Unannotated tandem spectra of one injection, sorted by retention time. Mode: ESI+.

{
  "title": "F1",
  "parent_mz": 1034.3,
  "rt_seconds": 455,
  "peaks": [
  {"productMz": 469.0, "I": 13},
  {"productMz": 528.0, "I": 5},
  {"productMz": 617.9, "I": 12},
  {"productMz": 620.0, "I": 45},
  {"productMz": 621.1, "I": 6},
  {"productMz": 750.1, "I": 6},
  {"productMz": 788.7, "I": 12},
  {"productMz": 810.0, "I": 5},
  {"productMz": 811.0, "I": 11},
  {"productMz": 811.9, "I": 42},
  {"productMz": 869.0, "I": 6},
  {"productMz": 886.1, "I": 5},
  {"productMz": 887.0, "I": 42},
  {"productMz": 888.0, "I": 20},
  {"productMz": 890.9, "I": 5},
  {"productMz": 901.5, "I": 21},
  {"productMz": 913.1, "I": 13},
  {"productMz": 913.9, "I": 15},
  {"productMz": 915.2, "I": 6},
  {"productMz": 915.8, "I": 12},
  {"productMz": 917.0, "I": 42},
  {"productMz": 923.1, "I": 11},
  {"productMz": 941.9, "I": 6},
  {"productMz": 958.6, "I": 11},
  {"productMz": 959.4, "I": 11},
  {"productMz": 960.8, "I": 14},
  {"productMz": 971.0, "I": 10},
  {"productMz": 973.1, "I": 11},
  {"productMz": 974.0, "I": 31},
  {"productMz": 988.5, "I": 29},
  {"productMz": 989.8, "I": 13},
  {"productMz": 997.1, "I": 11},
  {"productMz": 997.9, "I": 19},
  {"productMz": 1015.1, "I": 100},
  {"productMz": 1016.0, "I": 29},
  {"productMz": 1018.5, "I": 6}
]
}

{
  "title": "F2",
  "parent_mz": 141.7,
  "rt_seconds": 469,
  "peaks": [
  {"productMz": 73.9, "I": 31},
  {"productMz": 74.9, "I": 89},
  {"productMz": 76.0, "I": 2},
  {"productMz": 80.9, "I": 1},
  {"productMz": 81.9, "I": 2},
  {"productMz": 95.9, "I": 33},
  {"productMz": 96.9, "I": 100},
  {"productMz": 98.0, "I": 2},
  {"productMz": 113.9, "I": 1},
  {"productMz": 114.9, "I": 5},
  {"productMz": 124.0, "I": 2}
]
}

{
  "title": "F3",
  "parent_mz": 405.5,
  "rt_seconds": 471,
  "peaks": [
  {"productMz": 161.1, "I": 7},
  {"productMz": 175.1, "I": 21},
  {"productMz": 189.0, "I": 6},
  {"productMz": 216.1, "I": 9},
  {"productMz": 224.0, "I": 6},
  {"productMz": 225.0, "I": 21},
  {"productMz": 226.1, "I": 8},
  {"productMz": 238.1, "I": 16},
  {"productMz": 239.1, "I": 12},
  {"productMz": 244.2, "I": 27},
  {"productMz": 252.0, "I": 24},
  {"productMz": 253.2, "I": 15},
  {"productMz": 266.1, "I": 9},
  {"productMz": 278.2, "I": 9},
  {"productMz": 279.2, "I": 6},
  {"productMz": 287.2, "I": 8},
  {"productMz": 288.2, "I": 39},
  {"productMz": 291.0, "I": 13},
  {"productMz": 292.1, "I": 14},
  {"productMz": 293.2, "I": 9},
  {"productMz": 294.2, "I": 13},
  {"productMz": 295.1, "I": 7},
  {"productMz": 306.2, "I": 12},
  {"productMz": 309.3, "I": 24},
  {"productMz": 334.3, "I": 10},
  {"productMz": 349.2, "I": 6},
  {"productMz": 362.3, "I": 9},
  {"productMz": 363.1, "I": 10},
  {"productMz": 374.2, "I": 62},
  {"productMz": 378.2, "I": 32},
  {"productMz": 386.3, "I": 17},
  {"productMz": 387.2, "I": 8},
  {"productMz": 388.2, "I": 21},
  {"productMz": 389.3, "I": 20},
  {"productMz": 390.3, "I": 6},
  {"productMz": 391.2, "I": 100}
]
}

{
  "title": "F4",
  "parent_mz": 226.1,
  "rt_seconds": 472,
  "peaks": [
  {"productMz": 83.9, "I": 4},
  {"productMz": 96.0, "I": 3},
  {"productMz": 105.0, "I": 4},
  {"productMz": 129.0, "I": 3},
  {"productMz": 137.0, "I": 2},
  {"productMz": 149.1, "I": 2},
  {"productMz": 152.0, "I": 9},
  {"productMz": 165.1, "I": 3},
  {"productMz": 182.0, "I": 34},
  {"productMz": 183.0, "I": 8},
  {"productMz": 184.1, "I": 1},
  {"productMz": 195.1, "I": 1},
  {"productMz": 196.1, "I": 2},
  {"productMz": 207.1, "I": 18},
  {"productMz": 208.0, "I": 11},
  {"productMz": 209.0, "I": 100},
  {"productMz": 210.0, "I": 11}
]
}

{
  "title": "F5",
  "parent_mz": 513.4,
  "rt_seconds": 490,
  "peaks": [
  {"productMz": 323.1, "I": 1},
  {"productMz": 381.1, "I": 1},
  {"productMz": 393.4, "I": 3},
  {"productMz": 394.3, "I": 27},
  {"productMz": 395.3, "I": 100},
  {"productMz": 396.4, "I": 95},
  {"productMz": 426.0, "I": 2},
  {"productMz": 437.0, "I": 6},
  {"productMz": 439.0, "I": 3},
  {"productMz": 440.2, "I": 3},
  {"productMz": 444.9, "I": 1},
  {"productMz": 451.1, "I": 30},
  {"productMz": 452.1, "I": 11},
  {"productMz": 453.1, "I": 48},
  {"productMz": 454.2, "I": 3},
  {"productMz": 465.1, "I": 1},
  {"productMz": 469.2, "I": 1},
  {"productMz": 483.0, "I": 1},
  {"productMz": 495.1, "I": 10},
  {"productMz": 495.9, "I": 5},
  {"productMz": 496.5, "I": 3}
]
}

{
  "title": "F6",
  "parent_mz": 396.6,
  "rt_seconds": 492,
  "peaks": [
  {"productMz": 119.9, "I": 3},
  {"productMz": 121.0, "I": 2},
  {"productMz": 134.0, "I": 2},
  {"productMz": 135.1, "I": 1},
  {"productMz": 147.9, "I": 1},
  {"productMz": 161.0, "I": 5},
  {"productMz": 162.0, "I": 3},
  {"productMz": 175.0, "I": 4},
  {"productMz": 176.1, "I": 2},
  {"productMz": 219.1, "I": 3},
  {"productMz": 220.1, "I": 1},
  {"productMz": 222.1, "I": 2},
  {"productMz": 223.0, "I": 2},
  {"productMz": 224.1, "I": 2},
  {"productMz": 225.0, "I": 2},
  {"productMz": 232.1, "I": 3},
  {"productMz": 233.2, "I": 4},
  {"productMz": 238.1, "I": 13},
  {"productMz": 239.1, "I": 26},
  {"productMz": 240.1, "I": 13},
  {"productMz": 241.2, "I": 2},
  {"productMz": 252.1, "I": 8},
  {"productMz": 253.1, "I": 17},
  {"productMz": 254.1, "I": 11},
  {"productMz": 281.1, "I": 1},
  {"productMz": 302.2, "I": 1},
  {"productMz": 309.1, "I": 2},
  {"productMz": 337.2, "I": 3},
  {"productMz": 351.2, "I": 2},
  {"productMz": 363.3, "I": 10},
  {"productMz": 364.3, "I": 2},
  {"productMz": 378.3, "I": 8},
  {"productMz": 379.3, "I": 7},
  {"productMz": 380.3, "I": 100},
  {"productMz": 381.3, "I": 16},
  {"productMz": 382.3, "I": 2}
]
}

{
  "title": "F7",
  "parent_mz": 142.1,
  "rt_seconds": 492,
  "peaks": [
  {"productMz": 73.9, "I": 19},
  {"productMz": 74.9, "I": 71},
  {"productMz": 75.8, "I": 1},
  {"productMz": 80.9, "I": 1},
  {"productMz": 81.9, "I": 2},
  {"productMz": 95.9, "I": 23},
  {"productMz": 97.0, "I": 100},
  {"productMz": 97.9, "I": 2},
  {"productMz": 114.9, "I": 2}
]
}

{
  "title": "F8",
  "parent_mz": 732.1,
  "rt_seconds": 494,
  "peaks": [
  {"productMz": 319.3, "I": 14},
  {"productMz": 320.3, "I": 5},
  {"productMz": 401.4, "I": 8},
  {"productMz": 411.4, "I": 23},
  {"productMz": 412.3, "I": 36},
  {"productMz": 447.3, "I": 3},
  {"productMz": 453.4, "I": 8},
  {"productMz": 520.3, "I": 5},
  {"productMz": 529.3, "I": 4},
  {"productMz": 530.5, "I": 10},
  {"productMz": 531.5, "I": 5},
  {"productMz": 540.4, "I": 5},
  {"productMz": 541.7, "I": 2},
  {"productMz": 589.5, "I": 8},
  {"productMz": 595.0, "I": 2},
  {"productMz": 612.4, "I": 49},
  {"productMz": 646.7, "I": 2},
  {"productMz": 656.9, "I": 8},
  {"productMz": 659.1, "I": 2},
  {"productMz": 662.8, "I": 3},
  {"productMz": 687.3, "I": 100},
  {"productMz": 688.4, "I": 27},
  {"productMz": 689.3, "I": 5},
  {"productMz": 712.4, "I": 5},
  {"productMz": 713.2, "I": 33},
  {"productMz": 714.1, "I": 8}
]
}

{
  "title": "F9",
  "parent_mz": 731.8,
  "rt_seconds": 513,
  "peaks": [
  {"productMz": 319.3, "I": 28},
  {"productMz": 320.2, "I": 18},
  {"productMz": 361.3, "I": 8},
  {"productMz": 402.4, "I": 11},
  {"productMz": 411.4, "I": 24},
  {"productMz": 412.2, "I": 18},
  {"productMz": 419.4, "I": 39},
  {"productMz": 447.4, "I": 3},
  {"productMz": 449.1, "I": 3},
  {"productMz": 469.3, "I": 5},
  {"productMz": 477.3, "I": 38},
  {"productMz": 478.3, "I": 8},
  {"productMz": 489.5, "I": 3},
  {"productMz": 498.5, "I": 7},
  {"productMz": 505.5, "I": 14},
  {"productMz": 507.1, "I": 3},
  {"productMz": 530.5, "I": 18},
  {"productMz": 535.4, "I": 20},
  {"productMz": 539.5, "I": 3},
  {"productMz": 540.3, "I": 6},
  {"productMz": 569.5, "I": 17},
  {"productMz": 589.3, "I": 3},
  {"productMz": 593.8, "I": 6},
  {"productMz": 597.7, "I": 5},
  {"productMz": 604.0, "I": 3},
  {"productMz": 607.5, "I": 3},
  {"productMz": 612.4, "I": 35},
  {"productMz": 615.6, "I": 3},
  {"productMz": 627.5, "I": 6},
  {"productMz": 657.1, "I": 3},
  {"productMz": 686.4, "I": 6},
  {"productMz": 687.4, "I": 100},
  {"productMz": 689.2, "I": 34},
  {"productMz": 712.4, "I": 36},
  {"productMz": 713.1, "I": 10},
  {"productMz": 714.6, "I": 6}
]
}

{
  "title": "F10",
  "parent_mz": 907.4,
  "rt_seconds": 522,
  "peaks": [
  {"productMz": 395.2, "I": 5},
  {"productMz": 493.9, "I": 100},
  {"productMz": 565.0, "I": 15},
  {"productMz": 644.2, "I": 7},
  {"productMz": 685.9, "I": 47},
  {"productMz": 710.8, "I": 5},
  {"productMz": 718.1, "I": 6},
  {"productMz": 721.0, "I": 10},
  {"productMz": 736.4, "I": 13},
  {"productMz": 738.6, "I": 35},
  {"productMz": 745.1, "I": 20},
  {"productMz": 759.2, "I": 9},
  {"productMz": 760.9, "I": 23},
  {"productMz": 775.9, "I": 5},
  {"productMz": 777.9, "I": 5},
  {"productMz": 779.0, "I": 7},
  {"productMz": 780.1, "I": 6},
  {"productMz": 787.5, "I": 10},
  {"productMz": 788.9, "I": 19},
  {"productMz": 789.9, "I": 32},
  {"productMz": 805.0, "I": 6},
  {"productMz": 816.0, "I": 8},
  {"productMz": 822.0, "I": 18},
  {"productMz": 830.8, "I": 9},
  {"productMz": 832.0, "I": 12},
  {"productMz": 832.9, "I": 5},
  {"productMz": 846.2, "I": 17},
  {"productMz": 846.9, "I": 17},
  {"productMz": 848.0, "I": 6},
  {"productMz": 859.9, "I": 26},
  {"productMz": 861.0, "I": 26},
  {"productMz": 862.1, "I": 5},
  {"productMz": 870.9, "I": 9},
  {"productMz": 887.8, "I": 15},
  {"productMz": 888.4, "I": 25},
  {"productMz": 890.3, "I": 7}
]
}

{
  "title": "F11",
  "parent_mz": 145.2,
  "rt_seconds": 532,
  "peaks": [
  {"productMz": 59.9, "I": 4},
  {"productMz": 85.9, "I": 10},
  {"productMz": 96.8, "I": 29},
  {"productMz": 97.9, "I": 100},
  {"productMz": 98.9, "I": 2},
  {"productMz": 101.0, "I": 12},
  {"productMz": 102.0, "I": 23},
  {"productMz": 103.0, "I": 2},
  {"productMz": 126.0, "I": 6},
  {"productMz": 128.0, "I": 79},
  {"productMz": 129.0, "I": 3}
]
}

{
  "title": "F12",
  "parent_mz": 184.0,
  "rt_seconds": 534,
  "peaks": [
  {"productMz": 85.0, "I": 2},
  {"productMz": 89.0, "I": 19},
  {"productMz": 95.0, "I": 5},
  {"productMz": 97.0, "I": 9},
  {"productMz": 98.8, "I": 3},
  {"productMz": 103.8, "I": 4},
  {"productMz": 105.1, "I": 27},
  {"productMz": 109.0, "I": 10},
  {"productMz": 112.1, "I": 7},
  {"productMz": 122.1, "I": 5},
  {"productMz": 123.0, "I": 11},
  {"productMz": 124.8, "I": 52},
  {"productMz": 139.3, "I": 4},
  {"productMz": 142.1, "I": 2},
  {"productMz": 152.0, "I": 4},
  {"productMz": 153.0, "I": 26},
  {"productMz": 164.9, "I": 100},
  {"productMz": 166.0, "I": 7},
  {"productMz": 167.0, "I": 5},
  {"productMz": 168.2, "I": 5}
]
}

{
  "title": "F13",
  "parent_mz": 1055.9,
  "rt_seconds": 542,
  "peaks": [
  {"productMz": 603.0, "I": 11},
  {"productMz": 641.0, "I": 43},
  {"productMz": 642.0, "I": 11},
  {"productMz": 765.3, "I": 5},
  {"productMz": 810.9, "I": 6},
  {"productMz": 833.4, "I": 22},
  {"productMz": 851.5, "I": 17},
  {"productMz": 852.5, "I": 11},
  {"productMz": 857.5, "I": 11},
  {"productMz": 869.4, "I": 22},
  {"productMz": 871.1, "I": 10},
  {"productMz": 876.1, "I": 9},
  {"productMz": 885.6, "I": 36},
  {"productMz": 886.8, "I": 12},
  {"productMz": 890.8, "I": 5},
  {"productMz": 908.1, "I": 11},
  {"productMz": 924.2, "I": 10},
  {"productMz": 935.0, "I": 5},
  {"productMz": 937.3, "I": 38},
  {"productMz": 957.1, "I": 6},
  {"productMz": 986.4, "I": 21},
  {"productMz": 995.0, "I": 5},
  {"productMz": 1009.3, "I": 11},
  {"productMz": 1011.2, "I": 5},
  {"productMz": 1011.7, "I": 10},
  {"productMz": 1016.0, "I": 6},
  {"productMz": 1036.4, "I": 83},
  {"productMz": 1037.1, "I": 100},
  {"productMz": 1038.2, "I": 91},
  {"productMz": 1038.8, "I": 5}
]
}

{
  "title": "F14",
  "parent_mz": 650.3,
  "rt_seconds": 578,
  "peaks": [
  {"productMz": 307.0, "I": 11},
  {"productMz": 319.1, "I": 9},
  {"productMz": 322.2, "I": 7},
  {"productMz": 325.1, "I": 26},
  {"productMz": 365.3, "I": 10},
  {"productMz": 407.1, "I": 11},
  {"productMz": 447.2, "I": 14},
  {"productMz": 449.2, "I": 13},
  {"productMz": 451.3, "I": 6},
  {"productMz": 460.2, "I": 14},
  {"productMz": 461.2, "I": 11},
  {"productMz": 464.3, "I": 7},
  {"productMz": 469.2, "I": 8},
  {"productMz": 477.3, "I": 20},
  {"productMz": 478.3, "I": 6},
  {"productMz": 489.2, "I": 25},
  {"productMz": 491.2, "I": 8},
  {"productMz": 504.2, "I": 11},
  {"productMz": 505.2, "I": 7},
  {"productMz": 507.2, "I": 72},
  {"productMz": 508.3, "I": 14},
  {"productMz": 522.2, "I": 13},
  {"productMz": 532.3, "I": 7},
  {"productMz": 533.3, "I": 14},
  {"productMz": 549.3, "I": 12},
  {"productMz": 550.3, "I": 16},
  {"productMz": 567.2, "I": 16},
  {"productMz": 574.2, "I": 22},
  {"productMz": 587.3, "I": 10},
  {"productMz": 589.3, "I": 52},
  {"productMz": 590.4, "I": 16},
  {"productMz": 603.3, "I": 42},
  {"productMz": 604.2, "I": 16},
  {"productMz": 631.3, "I": 100},
  {"productMz": 632.3, "I": 31},
  {"productMz": 633.3, "I": 8}
]
}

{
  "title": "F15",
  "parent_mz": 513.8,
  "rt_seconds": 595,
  "peaks": [
  {"productMz": 332.1, "I": 1},
  {"productMz": 383.1, "I": 2},
  {"productMz": 385.2, "I": 1},
  {"productMz": 393.3, "I": 6},
  {"productMz": 394.3, "I": 30},
  {"productMz": 395.3, "I": 100},
  {"productMz": 396.4, "I": 18},
  {"productMz": 437.1, "I": 1},
  {"productMz": 451.2, "I": 24},
  {"productMz": 452.2, "I": 6},
  {"productMz": 453.1, "I": 24},
  {"productMz": 454.1, "I": 3},
  {"productMz": 494.2, "I": 3},
  {"productMz": 495.0, "I": 3},
  {"productMz": 495.5, "I": 1},
  {"productMz": 496.1, "I": 3}
]
}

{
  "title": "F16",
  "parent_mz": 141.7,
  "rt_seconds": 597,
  "peaks": [
  {"productMz": 73.9, "I": 20},
  {"productMz": 74.9, "I": 65},
  {"productMz": 76.0, "I": 1},
  {"productMz": 80.9, "I": 1},
  {"productMz": 81.9, "I": 1},
  {"productMz": 95.9, "I": 25},
  {"productMz": 96.9, "I": 100},
  {"productMz": 97.9, "I": 1},
  {"productMz": 114.8, "I": 3}
]
}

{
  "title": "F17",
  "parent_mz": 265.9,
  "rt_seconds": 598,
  "peaks": [
  {"productMz": 110.0, "I": 2},
  {"productMz": 121.9, "I": 100},
  {"productMz": 143.9, "I": 51},
  {"productMz": 155.9, "I": 11},
  {"productMz": 247.2, "I": 1},
  {"productMz": 248.1, "I": 2},
  {"productMz": 249.1, "I": 1},
  {"productMz": 251.1, "I": 1}
]
}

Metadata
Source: Streptomyces coelicolor
MS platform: LTQ FT
Preparation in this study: nanoDESI-MS directly from colonies on agar; polar and non-polar extraction solvents; LTQ FT instrument.
Study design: Streptomyces coelicolor colonies on agar were analysed by nanoDESI-MS to test the effect of an actinobacterial signaling metabolite (HYM) compared with untreated controls. Colonies were sampled over several days in polar and non-polar modes.
Material: colony on agar
Treatment: HYM signaling metabolite
Study: Streptomyces coelicolor vs. bacterial signaling molecules
